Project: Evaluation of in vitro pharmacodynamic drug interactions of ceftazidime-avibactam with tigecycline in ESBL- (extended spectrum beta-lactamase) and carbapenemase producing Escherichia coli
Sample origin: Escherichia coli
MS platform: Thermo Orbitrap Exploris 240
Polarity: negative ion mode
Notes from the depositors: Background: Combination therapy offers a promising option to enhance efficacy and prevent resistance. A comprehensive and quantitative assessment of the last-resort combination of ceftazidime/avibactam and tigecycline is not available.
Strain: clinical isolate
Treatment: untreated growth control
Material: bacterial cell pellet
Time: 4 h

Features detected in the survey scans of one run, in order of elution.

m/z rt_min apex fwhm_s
89.0245 9.47 4.2e5 7
274.0682 9.47 8.9e4 7
73.0295 9.48 3.8e5 9
247.0572 9.48 8.5e4 7
129.9759 9.49 1.9e5 14
141.0385 9.49 1.1e5 4
156.9910 9.50 7.9e5 11
83.0251 9.50 5.5e5 39
140.9941 9.50 2.2e5 14
251.0593 9.50 1.1e5 27
140.9930 9.51 1.2e5 5
134.0474 9.51 9.2e4 44
61.0182 9.54 2.1e6 3
132.8680 9.56 4.6e5 11
136.8634 9.57 1.2e5 9
85.9997 9.57 8.0e4 140
73.0295 9.63 3.6e5 7
123.9022 9.63 3.0e5 22
155.0019 9.64 2.9e5 44
156.9910 9.65 7.8e5 8
61.0182 9.66 2.0e6 3
141.0393 9.67 1.3e5 6
60.0191 9.68 1.2e5 3
142.0205 9.69 9.7e5 3
202.0264 9.69 1.1e5 133
121.9442 9.69 8.0e4 37
77.0285 9.71 1.6e5 2
156.9910 9.74 7.5e5 5
132.8680 9.74 5.6e5 9
89.0244 9.74 4.4e5 12
123.9022 9.74 3.0e5 24
141.0192 9.75 3.7e5 4
119.9471 9.75 2.2e5 39
61.0181 9.76 2.1e6 2
77.0285 9.76 1.4e6 3
141.0136 9.76 1.7e5 7
162.0062 9.77 2.0e5 6
320.0477 9.77 1.2e5 22
141.0393 9.77 1.0e5 4
293.0286 9.77 9.9e4 21
159.0317 9.78 3.9e5 7
172.9580 9.78 2.8e5 51
455.0977 9.79 1.5e5 8
388.0743 9.79 9.5e4 23
323.0379 9.79 7.9e4 8
89.0245 9.81 4.2e5 6
73.0295 9.81 3.8e5 10
106.0412 9.81 2.7e5 3
141.0405 9.81 9.4e4 3
141.0398 9.85 9.8e4 7
203.0232 9.86 1.1e5 8
140.9948 9.86 9.3e4 10
227.0651 9.87 1.3e5 8
182.9217 9.87 8.4e4 23
61.0181 9.88 2.1e6 7
73.0295 9.88 3.8e5 11
145.0620 9.88 3.3e5 8
230.0396 9.88 1.7e5 8
217.0031 9.90 3.0e5 142
61.0182 9.92 1.9e6 4
156.9910 9.92 7.2e5 23
136.8634 9.93 1.7e5 28
89.0245 9.96 4.0e5 11
134.8651 9.96 3.4e5 39
125.0433 9.96 2.5e5 3
160.0825 9.97 7.2e5 6
180.9237 9.98 2.2e5 53
132.8680 9.99 6.7e5 13
116.9726 9.99 1.2e5 12
130.9924 9.99 1.1e5 7
125.0433 10.00 3.4e5 4
284.1366 10.01 5.5e5 6
61.0182 10.02 1.9e6 3
182.9217 10.07 7.8e4 27
132.8680 10.08 5.8e5 8
232.9248 10.08 1.1e5 101
89.0245 10.09 3.8e5 4
108.0425 10.10 1.1e6 2
73.0295 10.10 3.7e5 5
278.0006 10.11 9.8e4 52
193.0201 10.12 2.1e6 2
179.0563 10.13 1.5e5 28
250.9816 10.13 1.3e5 89
61.0181 10.14 1.9e6 3
245.0600 10.14 3.9e5 26
107.0391 10.14 9.4e4 3
77.0285 10.15 4.8e5 9
121.0886 10.15 9.1e4 124
61.0181 10.16 2.0e6 6
239.0741 10.16 9.3e5 6
190.0456 10.16 7.4e5 10
166.0012 10.16 1.9e5 11
291.1141 10.16 1.8e5 9
154.0623 10.16 1.1e5 21
282.0077 10.16 1.0e5 7
160.0825 10.17 1.8e6 14
107.0392 10.17 8.5e4 4
123.9022 10.18 2.7e5 7
106.0412 10.18 2.0e5 3
272.0487 10.18 9.3e4 10
